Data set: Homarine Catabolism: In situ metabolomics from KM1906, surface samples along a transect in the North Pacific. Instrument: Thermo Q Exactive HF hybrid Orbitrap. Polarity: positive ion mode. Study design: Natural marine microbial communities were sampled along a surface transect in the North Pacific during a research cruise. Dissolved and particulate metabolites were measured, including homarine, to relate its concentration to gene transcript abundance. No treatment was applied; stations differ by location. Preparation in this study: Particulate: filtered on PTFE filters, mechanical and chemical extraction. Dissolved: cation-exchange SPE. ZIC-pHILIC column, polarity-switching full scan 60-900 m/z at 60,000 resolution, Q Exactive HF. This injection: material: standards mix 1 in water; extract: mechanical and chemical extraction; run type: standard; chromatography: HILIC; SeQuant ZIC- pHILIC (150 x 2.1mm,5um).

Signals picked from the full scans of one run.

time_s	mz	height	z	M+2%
660	82.053	3.3e4	-	-
661	459.184	8.8e4	-	-
661	227.284	7.3e4	-	-
661	125.000	6.0e4	-	-
661	392.288	5.9e4	-	-
661	132.472	5.7e4	-	-
661	228.080	5.6e4	-	-
661	361.165	5.5e4	-	-
661	190.130	5.3e4	-	-
661	354.099	4.6e4	-	-
661	108.056	3.6e4	-	-
663	131.684	6.4e4	-	-
663	509.181	5.1e4	-	-
663	115.051	4.8e4	-	-
663	221.019	3.8e4	-	-
663	129.066	3.6e4	-	-
664	382.130	5.3e4	-	-
664	315.301	3.0e4	-	-
665	216.095	5.7e4	-	-
665	264.118	5.5e4	-	-
665	384.066	5.1e4	-	-
665	574.167	4.5e4	-	-
665	245.083	4.2e4	-	-
665	77.039	4.1e4	-	-
665	60.067	2.9e4	-	-
666	184.073	1.0e5	-	-
666	284.106	7.3e4	-	-
666	158.081	5.7e4	-	-
666	288.149	4.2e4	-	-
666	389.042	4.2e4	-	-
666	228.232	3.8e4	-	-
667	458.172	7.1e4	-	-
667	190.050	4.8e4	-	-
667	361.087	4.1e4	-	-
668	132.102	9.4e4	-	-
668	302.074	9.1e4	-	-
668	173.043	4.6e4	-	-
668	167.107	4.1e4	-	-
669	139.050	4.6e4	-	-
669	290.269	4.2e4	-	-
669	153.091	3.0e4	-	-
670	445.037	8.8e4	-	-
670	63.064	4.2e4	-	-
670	250.051	3.6e4	-	-
670	73.065	3.2e4	-	-
671	112.087	5.1e4	-	-
671	248.170	4.6e4	-	-
671	150.019	4.5e4	-	-
671	209.154	3.6e4	-	-
671	109.076	2.8e4	-	-
671	384.358	2.5e4	-	-
672	252.108	3.8e4	-	-
672	66.035	3.2e4	-	-
672	127.112	2.7e4	-	-
672	124.025	2.1e4	-	-
672	71.050	1.9e4	-	-
673	141.983	6.8e4	-	-
673	271.274	4.5e4	-	-
674	340.348	2.9e4	-	-
676	311.996	7.2e4	-	-
676	205.985	7.1e4	-	-
676	264.975	7.0e4	-	-
676	229.082	2.9e4	-	-
676	171.138	2.8e4	-	-
676	239.128	2.5e4	-	-
677	122.024	1.0e5	-	-
677	85.051	8.3e4	-	-
677	120.056	5.0e4	-	-
677	113.046	3.6e4	-	-
677	191.111	3.5e4	-	-
677	144.927	3.0e4	-	-
677	89.035	2.6e4	-	-
678	164.054	7.2e4	-	-
678	96.045	7.1e4	-	-
678	185.056	6.0e4	-	-
678	96.056	5.3e4	-	-
678	234.185	3.6e4	-	-
678	84.056	3.6e4	-	-
678	184.027	2.8e4	-	-
678	120.081	2.5e4	-	-
678	90.034	2.1e4	-	-
678	355.934	4.6e4	-	-
678	123.055	4.4e4	-	-
678	313.993	4.4e4	-	-
678	315.991	3.7e4	-	-
678	199.180	3.6e4	-	-
678	227.212	3.5e4	-	-
678	397.915	3.4e4	-	-
678	266.971	3.4e4	-	-
678	97.051	3.4e4	-	-
678	67.042	3.4e4	-	-
678	218.139	2.8e4	-	-
678	129.102	2.7e4	-	-
678	380.055	2.7e4	-	-
678	107.086	2.5e4	-	-
678	124.039	2.4e4	-	-
679	111.056	9.0e4	-	-
679	211.993	4.5e4	-	-
679	227.282	3.7e4	-	-
679	126.066	3.2e4	-	-
679	431.384	2.4e4	-	-
679	101.060	2.3e4	-	-
680	170.033	8.6e4	-	-
680	169.026	4.2e4	-	-
680	144.138	2.9e4	-	-
680	356.031	2.5e4	-	-
680	195.088	2.4e4	-	-
680	169.122	2.3e4	-	-
680	165.091	2.2e4	-	-
680	316.285	1.9e4	-	-
681	421.020	8.2e4	-	-
681	256.017	4.2e4	-	-
681	213.050	3.3e4	-	-
681	84.081	2.9e4	-	-
681	295.113	2.8e4	-	-
681	230.085	1.9e4	-	-
682	196.079	8.3e4	-	-
682	251.124	7.1e4	-	-
682	324.077	4.7e4	-	-
682	358.073	4.7e4	-	-
682	288.029	4.4e4	-	-
682	85.077	3.3e4	-	-
682	270.969	3.0e4	-	-
682	125.096	3.0e4	-	-
682	208.169	2.5e4	-	-
682	125.107	2.5e4	-	-
682	195.122	2.1e4	-	-
683	144.066	7.7e4	-	-
683	290.030	6.8e4	-	-
683	248.124	4.3e4	-	-
683	329.280	3.1e4	-	-
683	138.066	3.1e4	-	-
683	164.136	2.8e4	-	-
683	455.034	2.7e4	-	-
684	312.068	5.3e4	-	-
684	284.295	3.3e4	-	-
684	140.037	3.2e4	-	-
684	139.027	2.8e4	-	-
684	334.050	2.7e4	-	-
684	108.081	2.5e4	-	-
684	294.206	2.4e4	-	-
684	117.103	2.0e4	-	-
685	293.134	5.9e4	-	-
685	105.045	5.4e4	-	-
685	401.887	4.0e4	-	-
685	112.076	3.9e4	-	-
685	232.912	3.4e4	-	-
685	191.069	2.7e4	-	-
685	169.086	2.5e4	-	-
686	393.030	1.0e5	-	-
686	186.953	8.9e4	-	-
686	399.064	5.1e4	-	-
686	433.051	3.7e4	-	-
686	198.185	3.2e4	-	-
686	111.069	3.1e4	-	-
686	198.149	2.7e4	-	-
686	249.185	2.4e4	-	-
686	268.048	2.3e4	-	-
686	157.122	2.1e4	-	-
686	97.051	2.0e4	-	-
687	374.037	7.6e4	-	-
687	290.080	6.6e4	-	-
687	209.013	6.3e4	-	-
687	386.068	4.1e4	-	-
687	166.966	3.7e4	-	-
687	314.147	3.2e4	-	-
687	132.054	3.0e4	-	-
687	167.107	3.0e4	-	-
687	171.101	2.8e4	-	-
687	203.139	2.6e4	-	-
687	153.077	2.2e4	-	-
688	105.034	4.5e4	-	-
688	208.127	4.0e4	-	-
688	188.948	3.7e4	-	-
688	88.051	3.6e4	-	-
688	241.003	2.6e4	-	-
688	311.090	2.5e4	-	-
688	494.036	2.5e4	-	-
688	189.113	2.3e4	-	-
688	111.117	2.2e4	-	-
688	179.048	4.8e4	-	-
688	297.049	4.1e4	-	-
688	103.087	3.4e4	-	-
688	346.047	3.3e4	-	-
689	172.097	7.5e4	-	-
689	77.039	4.5e4	-	-
689	89.060	2.6e4	-	-
689	175.148	2.4e4	-	-
689	101.060	1.9e4	-	-
691	115.964	6.3e4	-	-
691	310.096	4.5e4	-	-
691	181.122	2.9e4	-	-
691	272.143	2.9e4	-	-
691	205.086	2.8e4	-	-
691	371.003	2.3e4	-	-
691	260.150	2.0e4	-	-
692	369.005	5.0e4	-	-
692	103.956	4.4e4	-	-
692	105.045	4.3e4	-	-
692	127.112	2.2e4	-	-
